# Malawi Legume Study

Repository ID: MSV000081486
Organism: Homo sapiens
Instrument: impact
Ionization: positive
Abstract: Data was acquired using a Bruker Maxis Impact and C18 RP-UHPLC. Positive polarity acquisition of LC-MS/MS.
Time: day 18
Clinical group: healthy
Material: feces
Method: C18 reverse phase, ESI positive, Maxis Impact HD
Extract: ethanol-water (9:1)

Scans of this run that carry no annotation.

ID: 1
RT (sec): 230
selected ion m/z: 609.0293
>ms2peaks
89.0609 / 395
124.0797 / 197
133.0856 / 999
155.0995 / 178
177.1109 / 540
180.0976 / 212
199.1271 / 185
221.1337 / 304
265.1640 / 187
303.1692 / 204
//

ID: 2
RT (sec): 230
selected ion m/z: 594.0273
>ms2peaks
89.0594 / 347
133.0857 / 804
147.0937 / 165
164.0718 / 160
177.1107 / 700
221.1413 / 160
343.1637 / 999
344.1682 / 302
591.3163 / 530
592.3367 / 269
//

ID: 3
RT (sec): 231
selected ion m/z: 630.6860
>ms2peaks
89.0616 / 702
133.0814 / 408
177.1100 / 613
188.0999 / 161
197.1102 / 179
232.1333 / 240
276.1532 / 190
628.6690 / 186
629.0264 / 168
630.6813 / 999
//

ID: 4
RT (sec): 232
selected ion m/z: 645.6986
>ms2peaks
89.0601 / 355
133.0853 / 214
144.0768 / 286
177.1123 / 408
221.1392 / 309
265.1607 / 217
643.3558 / 270
643.6901 / 227
644.0141 / 759
645.6936 / 999
//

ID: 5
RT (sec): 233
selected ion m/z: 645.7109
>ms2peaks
80.0555 / 157
144.0765 / 135
146.0932 / 118
177.1131 / 201
188.1047 / 162
265.1609 / 137
300.2063 / 127
643.6923 / 179
644.0054 / 999
645.7055 / 304
//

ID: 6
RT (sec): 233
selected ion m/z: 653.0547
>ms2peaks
89.0610 / 371
124.0808 / 184
133.0838 / 999
144.0745 / 210
177.1090 / 576
199.1221 / 222
221.1341 / 337
243.1491 / 191
265.1669 / 167
337.1021 / 161
//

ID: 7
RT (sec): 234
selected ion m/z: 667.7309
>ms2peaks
80.0558 / 227
89.0608 / 736
102.0675 / 203
124.0791 / 333
133.0832 / 999
177.1099 / 649
188.1048 / 232
199.1219 / 299
221.1376 / 263
622.0256 / 330
//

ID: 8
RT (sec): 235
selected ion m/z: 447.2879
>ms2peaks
135.0908 / 74
171.0286 / 79
189.1243 / 92
218.9871 / 74
282.0610 / 92
337.0581 / 79
381.4674 / 67
383.8436 / 70
393.2208 / 79
447.2906 / 999
//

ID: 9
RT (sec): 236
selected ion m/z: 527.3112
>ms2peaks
80.0548 / 230
89.0608 / 516
102.0675 / 233
124.0816 / 265
133.0848 / 999
146.0917 / 403
155.0961 / 283
166.0870 / 418
177.1114 / 361
188.0976 / 250
//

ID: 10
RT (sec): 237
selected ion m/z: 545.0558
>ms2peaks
89.0615 / 999
102.0684 / 265
117.0894 / 255
124.0785 / 270
133.0846 / 999
144.0760 / 373
177.1081 / 478
188.1002 / 396
210.1152 / 346
545.0530 / 636
//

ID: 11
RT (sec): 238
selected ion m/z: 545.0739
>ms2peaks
80.0565 / 216
89.0614 / 751
102.0674 / 388
124.0796 / 329
133.0857 / 999
144.0768 / 177
146.0933 / 245
155.0979 / 201
177.1087 / 623
221.1340 / 342
//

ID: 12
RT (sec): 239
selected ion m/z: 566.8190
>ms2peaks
89.0602 / 947
133.0846 / 999
175.0892 / 243
177.1114 / 591
188.1058 / 217
210.1186 / 212
221.1345 / 408
254.1362 / 201
279.8215 / 191
566.8235 / 426
//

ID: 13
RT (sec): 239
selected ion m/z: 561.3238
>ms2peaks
89.0610 / 784
102.0679 / 137
124.0827 / 218
133.0841 / 999
146.0929 / 195
177.1113 / 985
188.0995 / 209
199.1205 / 133
221.1346 / 319
438.2258 / 147
//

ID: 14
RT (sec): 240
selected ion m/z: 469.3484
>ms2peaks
253.1948 / 315
271.2018 / 549
355.2603 / 507
379.2934 / 463
397.3063 / 999
398.3121 / 304
415.3190 / 830
433.3231 / 356
466.8419 / 284
469.3427 / 291
//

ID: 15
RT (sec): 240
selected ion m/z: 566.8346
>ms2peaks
80.0557 / 189
89.0608 / 722
102.0687 / 217
124.0809 / 284
133.0855 / 999
146.0937 / 198
155.0962 / 213
168.1060 / 227
177.1116 / 441
221.1349 / 365
//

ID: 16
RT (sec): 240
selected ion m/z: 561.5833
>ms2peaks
80.0552 / 207
89.0609 / 637
102.0672 / 236
133.0846 / 999
146.0927 / 212
166.0895 / 301
177.1101 / 523
188.0981 / 303
199.1226 / 312
265.1591 / 146
//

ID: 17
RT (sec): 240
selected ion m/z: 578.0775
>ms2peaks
89.0610 / 999
102.0672 / 418
133.0860 / 899
144.0777 / 365
166.0885 / 529
168.1050 / 249
177.1091 / 683
210.1138 / 246
254.1384 / 293
265.1561 / 335
//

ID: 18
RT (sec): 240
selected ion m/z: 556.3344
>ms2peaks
89.0607 / 999
102.0693 / 299
111.0711 / 242
124.0801 / 536
133.0865 / 837
146.0920 / 386
155.0984 / 299
177.1142 / 430
199.1253 / 319
221.1375 / 342
//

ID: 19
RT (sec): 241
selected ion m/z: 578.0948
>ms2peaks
89.0613 / 986
102.0679 / 305
124.0801 / 248
133.0848 / 999
146.0937 / 170
155.0977 / 270
166.0890 / 144
177.1115 / 534
199.1237 / 220
221.1352 / 254
//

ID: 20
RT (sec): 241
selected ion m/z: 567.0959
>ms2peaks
80.0565 / 286
89.0610 / 847
90.0616 / 203
102.0667 / 327
124.0795 / 291
133.0857 / 894
155.0957 / 299
177.1111 / 999
199.1207 / 283
221.1375 / 456
//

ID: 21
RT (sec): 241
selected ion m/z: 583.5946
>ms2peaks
89.0605 / 707
102.0693 / 209
133.0835 / 999
144.0793 / 202
146.0928 / 313
166.0893 / 190
177.1107 / 452
188.0998 / 269
221.1366 / 258
232.1263 / 158
//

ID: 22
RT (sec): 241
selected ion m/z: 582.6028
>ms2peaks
89.0597 / 993
124.0816 / 291
133.0860 / 999
144.0776 / 262
146.0930 / 376
155.0971 / 228
166.0898 / 247
177.1113 / 474
188.1031 / 397
219.1182 / 199
//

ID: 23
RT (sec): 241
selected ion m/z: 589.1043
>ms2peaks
89.0611 / 809
102.0684 / 334
124.0814 / 375
133.0856 / 999
146.0938 / 286
155.0983 / 318
177.1104 / 675
199.1254 / 282
221.1374 / 423
343.1607 / 214
//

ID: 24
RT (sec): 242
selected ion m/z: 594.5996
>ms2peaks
89.0622 / 800
102.0682 / 325
133.0861 / 999
144.0731 / 313
166.0884 / 342
177.1108 / 415
188.1025 / 283
199.1256 / 214
243.1498 / 349
343.1647 / 252
//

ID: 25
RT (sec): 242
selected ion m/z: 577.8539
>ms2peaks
87.0460 / 183
89.0610 / 489
102.0695 / 187
124.0826 / 190
133.0850 / 999
146.0931 / 166
155.0999 / 302
177.1100 / 561
199.1218 / 217
221.1355 / 168
//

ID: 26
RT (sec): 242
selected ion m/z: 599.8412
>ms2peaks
89.0611 / 972
124.0808 / 263
133.0847 / 999
144.0760 / 363
155.0945 / 209
168.1043 / 243
177.1113 / 866
199.1219 / 203
210.1148 / 211
599.8362 / 254
//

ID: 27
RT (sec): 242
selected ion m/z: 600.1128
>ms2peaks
87.0455 / 170
89.0611 / 606
102.0677 / 213
124.0814 / 341
133.0859 / 999
146.0930 / 210
168.1078 / 235
177.1112 / 599
199.1252 / 208
221.1378 / 260
//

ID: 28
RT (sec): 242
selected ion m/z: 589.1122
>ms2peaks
89.0617 / 999
102.0689 / 468
124.0816 / 559
133.0843 / 900
146.0933 / 380
177.1125 / 643
199.1244 / 337
221.1380 / 535
343.1653 / 380
587.2861 / 312
//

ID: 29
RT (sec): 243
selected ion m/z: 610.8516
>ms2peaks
89.0622 / 999
124.0826 / 177
133.0854 / 630
146.0920 / 207
155.1003 / 175
177.1088 / 435
199.1248 / 186
210.1110 / 197
221.1343 / 303
243.1516 / 198
//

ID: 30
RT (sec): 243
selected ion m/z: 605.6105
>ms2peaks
89.0615 / 651
102.0709 / 169
124.0812 / 216
133.0855 / 999
134.0905 / 191
166.0884 / 233
177.1123 / 492
180.1014 / 177
188.1035 / 201
232.1281 / 178
//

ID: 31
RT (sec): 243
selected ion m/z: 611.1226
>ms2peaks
80.0569 / 250
89.0616 / 953
102.0693 / 287
124.0819 / 399
133.0859 / 999
146.0945 / 231
155.0985 / 280
168.1062 / 206
177.1116 / 807
221.1378 / 324
//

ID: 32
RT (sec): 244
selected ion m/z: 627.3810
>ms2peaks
89.0618 / 627
102.0696 / 234
133.0865 / 999
144.0787 / 367
155.0992 / 223
166.0915 / 345
177.1117 / 478
199.1252 / 239
221.1406 / 252
624.0377 / 267
//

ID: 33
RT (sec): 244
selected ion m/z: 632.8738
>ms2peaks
89.0613 / 999
102.0690 / 257
124.0820 / 392
133.0874 / 962
146.0927 / 230
155.0995 / 221
168.1072 / 255
177.1119 / 849
199.1225 / 281
221.1388 / 527
//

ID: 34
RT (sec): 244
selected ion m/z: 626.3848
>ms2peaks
89.0618 / 365
102.0703 / 153
133.0866 / 385
144.0764 / 119
177.1115 / 282
178.1165 / 90
188.1036 / 119
245.9371 / 84
623.0359 / 999
624.0404 / 322
//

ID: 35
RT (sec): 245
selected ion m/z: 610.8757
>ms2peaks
87.0469 / 226
89.0615 / 757
113.0635 / 267
124.0822 / 643
133.0868 / 891
155.1010 / 452
168.1074 / 229
177.1135 / 999
199.1296 / 318
221.1398 / 458
//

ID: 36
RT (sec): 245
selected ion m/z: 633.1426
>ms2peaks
87.0466 / 234
89.0628 / 604
102.0698 / 238
124.0817 / 378
133.0870 / 999
146.0955 / 223
155.1021 / 241
177.1136 / 639
199.1288 / 223
221.1404 / 337
//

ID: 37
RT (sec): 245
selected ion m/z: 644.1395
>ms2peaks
80.0581 / 221
87.0478 / 257
89.0610 / 547
102.0697 / 347
124.0816 / 244
133.0879 / 999
155.0996 / 273
177.1130 / 638
221.1402 / 280
265.1652 / 204
//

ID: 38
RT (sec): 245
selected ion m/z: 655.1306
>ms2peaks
89.0619 / 863
102.0701 / 416
133.0852 / 820
146.0939 / 237
177.1163 / 651
188.1028 / 219
210.1178 / 219
221.1393 / 653
232.1315 / 249
655.1278 / 999
//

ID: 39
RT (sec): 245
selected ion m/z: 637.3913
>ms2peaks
89.0628 / 930
124.0827 / 339
133.0868 / 971
144.0773 / 282
166.0908 / 234
168.1048 / 257
175.0957 / 211
177.1124 / 999
221.1382 / 259
243.1480 / 331
//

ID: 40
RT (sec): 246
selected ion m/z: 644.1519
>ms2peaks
89.0627 / 681
102.0701 / 234
124.0815 / 251
133.0870 / 909
146.0945 / 389
155.0990 / 284
168.1094 / 243
177.1134 / 999
199.1291 / 369
221.1388 / 514
//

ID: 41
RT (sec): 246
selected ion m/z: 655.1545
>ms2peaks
89.0612 / 674
102.0699 / 246
124.0821 / 351
133.0871 / 999
146.0945 / 169
155.0983 / 214
177.1127 / 467
190.1217 / 183
199.1275 / 169
243.1548 / 180
//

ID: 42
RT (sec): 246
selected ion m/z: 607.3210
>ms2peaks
148.0765 / 280
166.0875 / 999
167.0886 / 110
273.1624 / 97
289.1573 / 64
291.1704 / 428
292.1767 / 71
357.1500 / 78
605.3044 / 77
607.3153 / 316
//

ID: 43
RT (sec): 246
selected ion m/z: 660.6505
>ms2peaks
87.0457 / 268
89.0619 / 999
133.0875 / 685
155.0994 / 209
166.0913 / 242
168.1092 / 166
177.1127 / 621
199.1247 / 235
210.1189 / 166
265.1689 / 208
//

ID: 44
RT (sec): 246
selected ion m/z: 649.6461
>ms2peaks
87.0461 / 307
89.0620 / 965
102.0690 / 674
133.0882 / 999
144.0775 / 289
177.1135 / 430
188.1012 / 330
193.1136 / 231
210.1158 / 239
221.1393 / 315
//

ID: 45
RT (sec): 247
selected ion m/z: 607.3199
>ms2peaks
148.0770 / 485
166.0871 / 944
167.0909 / 154
273.1631 / 109
289.1543 / 87
291.1721 / 976
292.1721 / 147
482.2414 / 96
605.3021 / 217
607.3199 / 999
//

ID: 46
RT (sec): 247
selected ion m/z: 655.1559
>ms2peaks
89.0627 / 999
102.0681 / 316
124.0838 / 399
133.0872 / 946
146.0963 / 461
155.1023 / 255
164.1035 / 234
177.1132 / 789
199.1232 / 344
265.1660 / 203
//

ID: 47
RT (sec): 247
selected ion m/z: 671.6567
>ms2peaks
89.0616 / 999
102.0693 / 276
133.0860 / 787
144.0778 / 579
146.0951 / 299
166.0917 / 521
168.1092 / 258
177.1131 / 824
221.1416 / 420
232.1306 / 480
//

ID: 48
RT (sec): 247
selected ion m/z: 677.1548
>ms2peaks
80.0579 / 201
87.0464 / 291
89.0632 / 665
102.0691 / 210
124.0830 / 334
133.0874 / 999
177.1141 / 874
199.1253 / 166
221.1391 / 362
243.1548 / 243
//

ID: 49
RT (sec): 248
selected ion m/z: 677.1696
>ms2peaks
80.0579 / 287
87.0468 / 290
89.0618 / 812
124.0811 / 347
133.0870 / 999
146.0942 / 368
177.1124 / 879
199.1260 / 326
221.1383 / 619
265.1658 / 273
//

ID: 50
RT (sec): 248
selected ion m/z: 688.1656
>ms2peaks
87.0468 / 310
89.0618 / 990
117.0915 / 203
124.0831 / 278
133.0865 / 999
146.0945 / 212
177.1123 / 777
221.1386 / 369
243.1517 / 224
265.1638 / 323
//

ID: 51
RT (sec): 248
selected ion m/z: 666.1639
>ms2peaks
80.0576 / 322
87.0456 / 296
89.0619 / 999
124.0841 / 322
133.0872 / 781
146.0922 / 280
168.1064 / 263
177.1116 / 846
221.1391 / 233
243.1517 / 319
//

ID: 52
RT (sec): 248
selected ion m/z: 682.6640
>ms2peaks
89.0621 / 913
102.0678 / 163
133.0871 / 999
144.0795 / 133
146.0939 / 139
166.0866 / 139
177.1129 / 307
188.1024 / 221
221.1404 / 202
265.1665 / 161
//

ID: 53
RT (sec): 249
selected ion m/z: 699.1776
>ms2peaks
87.0466 / 161
89.0619 / 792
124.0817 / 305
133.0870 / 999
155.1001 / 220
177.1123 / 707
199.1259 / 377
221.1389 / 494
243.1524 / 199
265.1660 / 209
//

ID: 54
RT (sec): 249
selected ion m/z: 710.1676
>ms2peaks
89.0619 / 610
102.0694 / 205
117.0909 / 172
124.0811 / 302
133.0863 / 999
177.1131 / 804
199.1273 / 238
221.1400 / 398
708.6585 / 212
710.1661 / 509
//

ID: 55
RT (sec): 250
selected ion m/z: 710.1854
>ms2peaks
89.0617 / 857
102.0699 / 275
124.0806 / 256
133.0862 / 999
146.0942 / 180
155.1000 / 240
177.1114 / 772
199.1247 / 293
221.1379 / 460
243.1533 / 183
//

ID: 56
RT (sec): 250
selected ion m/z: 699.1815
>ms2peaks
89.0619 / 827
102.0671 / 189
117.0906 / 255
124.0834 / 216
133.0871 / 999
146.0942 / 303
155.0979 / 299
177.1100 / 685
199.1254 / 294
221.1393 / 556
//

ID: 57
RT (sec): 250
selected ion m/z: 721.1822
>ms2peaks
87.0470 / 291
89.0617 / 999
124.0809 / 271
133.0868 / 961
168.1076 / 266
177.1115 / 738
199.1250 / 271
221.1370 / 323
243.1525 / 234
265.1647 / 260
//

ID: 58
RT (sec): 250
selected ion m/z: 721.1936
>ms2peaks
87.0459 / 248
89.0617 / 782
102.0682 / 216
124.0812 / 204
133.0860 / 999
146.0941 / 274
155.0998 / 328
177.1121 / 944
199.1252 / 278
221.1386 / 400
//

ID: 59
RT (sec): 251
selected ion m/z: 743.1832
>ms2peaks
80.0575 / 179
87.0468 / 206
89.0614 / 879
124.0808 / 297
133.0869 / 999
146.0950 / 188
177.1115 / 536
199.1245 / 259
221.1367 / 359
743.1778 / 480
//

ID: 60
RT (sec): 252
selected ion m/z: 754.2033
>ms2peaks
89.0615 / 662
124.0811 / 182
133.0860 / 999
146.0936 / 141
155.0994 / 213
177.1111 / 560
199.1260 / 162
221.1360 / 323
243.1527 / 228
265.1637 / 170
//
